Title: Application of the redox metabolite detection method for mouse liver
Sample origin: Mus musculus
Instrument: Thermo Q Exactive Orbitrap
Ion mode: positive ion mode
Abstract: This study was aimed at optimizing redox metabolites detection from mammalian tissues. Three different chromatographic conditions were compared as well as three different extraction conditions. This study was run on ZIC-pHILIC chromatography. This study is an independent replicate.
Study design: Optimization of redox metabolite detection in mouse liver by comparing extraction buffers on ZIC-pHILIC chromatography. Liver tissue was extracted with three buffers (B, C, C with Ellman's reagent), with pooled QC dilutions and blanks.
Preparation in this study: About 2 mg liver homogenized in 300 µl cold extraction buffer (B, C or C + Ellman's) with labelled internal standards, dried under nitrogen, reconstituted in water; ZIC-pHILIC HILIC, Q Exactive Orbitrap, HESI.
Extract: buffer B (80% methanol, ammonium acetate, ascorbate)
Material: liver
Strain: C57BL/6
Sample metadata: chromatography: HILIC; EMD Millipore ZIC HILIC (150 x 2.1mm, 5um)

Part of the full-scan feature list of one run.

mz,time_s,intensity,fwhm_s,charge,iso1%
586.786,1179,4.9e4,41,-,-
676.810,1179,3.8e4,26,-,-
692.748,1179,2.8e4,36,-,-
100.039,1179,2.6e4,74,-,-
151.075,1179,2.5e4,45,-,-
124.076,1179,2.4e4,20,-,-
460.268,1179,1.7e4,11,-,-
234.149,1179,1.7e4,27,-,-
358.892,1180,8.4e4,32,-,-
292.908,1180,6.0e4,53,-,-
378.905,1180,4.2e4,42,-,-
275.913,1180,3.1e4,33,-,-
128.949,1180,3.0e4,32,-,-
526.883,1180,2.3e4,23,-,-
126.055,1182,1.0e5,15,-,-
206.943,1182,4.6e4,59,-,-
398.884,1182,3.0e4,33,-,-
444.851,1182,2.4e4,21,-,-
280.923,1182,2.1e4,35,-,-
314.903,1183,1.2e5,35,-,-
654.828,1183,3.4e4,24,-,-
632.846,1183,2.3e4,21,-,-
215.103,1183,2.2e4,32,-,-
251.070,1183,2.0e4,20,-,-
208.938,1185,1.6e5,39,-,-
374.857,1185,9.7e4,47,-,-
286.928,1185,8.1e4,41,-,-
484.895,1185,7.8e4,42,-,-
636.793,1185,5.5e4,30,-,-
484.843,1185,4.5e4,33,-,-
358.880,1185,2.9e4,41,-,-
217.105,1185,2.8e4,57,-,-
804.756,1185,2.6e4,23,-,-
280.162,1185,2.1e4,71,-,-
570.808,1185,2.1e4,23,-,-
223.096,1185,2.0e4,24,-,-
486.839,1186,1.7e5,33,-,-
316.188,1186,1.2e5,69,1,20
414.850,1186,1.1e5,42,-,-
658.774,1186,7.2e4,30,-,-
592.802,1186,5.8e4,32,-,-
652.757,1186,5.6e4,39,-,-
454.842,1186,5.5e4,36,-,-
698.792,1186,4.2e4,21,-,-
352.900,1186,4.0e4,33,-,-
720.774,1186,3.9e4,29,-,-
480.821,1186,3.6e4,41,-,-
486.864,1186,3.6e4,32,-,-
215.125,1186,2.5e4,32,-,-
236.922,1186,2.3e4,36,-,-
157.086,1186,1.9e4,20,-,-
485.828,1186,1.8e4,14,-,-
300.201,1186,1.8e4,20,-,-
276.914,1186,1.7e4,26,-,-
318.900,1188,1.6e5,36,-,-
234.077,1188,1.6e5,77,-,-
402.882,1188,1.0e5,33,-,-
252.928,1188,9.2e4,39,-,-
614.810,1188,5.3e4,29,-,-
312.907,1188,3.3e4,42,-,-
531.817,1188,3.1e4,21,-,-
698.765,1188,2.8e4,24,-,-
494.815,1188,2.6e4,35,-,-
550.218,1188,2.1e4,36,-,-
121.101,1188,1.9e4,14,-,-
508.846,1189,5.7e4,30,-,-
592.828,1189,4.7e4,24,-,-
266.897,1189,2.0e4,9,-,-
541.817,1189,1.9e4,6,-,-
424.864,1191,9.3e4,35,-,-
354.895,1191,4.3e4,38,-,-
584.800,1191,3.1e4,21,-,-
196.967,1191,2.1e4,33,-,-
173.165,1191,2.0e4,72,-,-
184.133,1191,1.8e4,12,-,-
160.133,1191,1.7e4,18,-,-
139.050,1192,5.9e4,32,-,-
98.984,1192,4.2e4,24,-,-
464.882,1192,3.6e4,33,-,-
764.737,1192,3.4e4,29,-,-
418.871,1192,3.2e4,35,-,-
405.300,1192,2.5e4,9,-,-
758.720,1192,2.4e4,35,-,-
88.112,1192,1.9e4,18,-,-
425.287,1194,3.1e4,47,-,-
215.164,1194,2.7e4,33,-,-
327.116,1194,2.5e4,15,-,-
341.885,1194,2.3e4,30,-,-
214.940,1194,1.7e4,12,-,-
153.066,1195,2.1e4,24,-,-
210.112,1195,2.1e4,78,-,-
273.167,1197,3.8e4,53,-,-
239.102,1197,2.5e4,91,-,-
612.181,1197,2.2e4,32,-,-
580.322,1197,1.9e4,27,-,-
208.133,1197,1.9e4,23,-,-
212.164,1197,1.9e4,26,-,-
127.087,1197,1.9e4,30,-,-
187.181,1197,1.9e4,12,-,-
306.902,1198,3.6e4,54,-,-
167.082,1198,1.9e4,35,-,-
280.923,1198,1.8e4,11,-,-
568.783,1200,3.9e4,17,-,-
608.776,1200,1.9e4,12,-,-
356.856,1201,1.1e5,14,-,-
396.848,1201,1.1e5,14,-,-
462.820,1201,6.9e4,14,-,-
502.813,1201,3.2e4,12,-,-
152.071,1201,2.0e4,20,-,-
438.379,1201,1.9e4,35,-,-
685.201,1201,1.8e4,20,-,-
317.149,1201,1.7e4,12,-,-
440.837,1203,3.8e4,9,-,-
418.856,1203,3.0e4,15,-,-
330.876,1203,2.9e4,14,-,-
302.902,1203,2.9e4,9,-,-
445.120,1203,2.5e4,78,-,-
416.373,1203,2.2e4,26,-,-
324.859,1204,5.9e4,15,-,-
224.912,1204,5.3e4,17,-,-
284.867,1204,4.6e4,15,-,-
334.874,1204,4.2e4,14,-,-
478.794,1204,3.5e4,12,-,-
268.902,1204,2.9e4,14,-,-
430.823,1204,2.7e4,17,-,-
362.869,1204,2.2e4,11,-,-
297.960,1204,2.0e4,12,-,-
273.960,1204,2.0e4,17,-,-
412.822,1206,6.3e4,11,-,-
390.831,1206,4.0e4,14,-,-
222.917,1206,3.4e4,17,-,-
518.786,1206,2.6e4,8,-,-
258.888,1206,2.6e4,9,-,-
174.113,1206,2.2e4,36,-,-
166.086,1206,2.1e4,42,-,-
218.042,1206,1.7e4,12,-,-
196.938,1207,4.0e4,26,-,-
338.852,1207,2.5e4,18,-,-
183.138,1207,2.5e4,32,-,-
473.132,1207,2.4e4,17,-,-
84.911,1207,2.3e4,30,-,-
202.918,1207,2.0e4,15,-,-
191.128,1207,2.0e4,30,-,-
137.096,1207,1.9e4,24,-,-
145.050,1207,1.7e4,23,-,-
372.830,1209,9.6e4,14,-,-
218.896,1209,9.2e4,20,-,-
312.900,1209,4.3e4,24,-,-
98.984,1209,3.8e4,20,-,-
494.768,1209,3.6e4,12,-,-
378.872,1209,2.9e4,17,-,-
240.886,1209,2.6e4,14,-,-
308.856,1209,2.3e4,12,-,-
306.858,1210,1.6e5,14,-,-
268.863,1210,4.2e4,18,-,-
340.833,1210,3.9e4,24,-,-
406.805,1210,3.2e4,8,-,-
350.848,1210,3.0e4,15,-,-
221.074,1210,1.7e4,14,-,-
388.803,1212,8.6e4,17,-,-
139.018,1212,6.2e4,17,-,-
428.796,1212,6.0e4,14,-,-
202.892,1212,3.2e4,23,-,-
446.797,1212,1.8e4,11,-,-
510.742,1213,3.3e4,18,-,-
155.082,1213,2.3e4,23,-,-
124.076,1213,2.0e4,15,-,-
444.770,1215,5.1e4,17,-,-
450.804,1215,2.7e4,14,-,-
390.801,1215,1.7e4,8,-,-
234.134,1216,1.7e4,17,-,-
161.905,1218,2.8e4,45,-,-
237.169,1218,2.2e4,47,-,-
212.165,1218,1.8e4,29,-,-
404.777,1220,8.1e4,45,-,-
526.716,1220,3.4e4,24,-,-
304.863,1220,2.7e4,21,-,-
126.091,1220,2.2e4,17,-,-
82.014,1220,1.9e4,33,-,-
338.806,1221,1.7e5,44,-,-
462.741,1221,2.3e4,14,-,-
606.752,1221,2.3e4,38,-,-
74.099,1223,2.6e4,17,-,-
90.055,1223,2.1e4,33,-,-
120.102,1223,1.9e4,18,-,-
139.018,1224,5.9e4,8,-,-
444.796,1224,2.6e4,39,-,-
230.175,1224,1.9e4,54,-,-
420.751,1226,1.1e5,38,-,-
422.749,1226,5.1e4,33,-,-
642.638,1226,2.3e4,33,-,-
88.112,1226,1.7e4,18,-,-
284.837,1227,6.8e4,50,-,-
482.752,1227,4.5e4,39,-,-
542.690,1227,3.9e4,42,-,-
582.708,1227,3.0e4,35,-,-
685.202,1227,2.3e4,18,-,-
163.112,1227,2.1e4,21,-,-
125.037,1227,2.0e4,39,-,-
300.811,1229,1.1e5,36,-,-
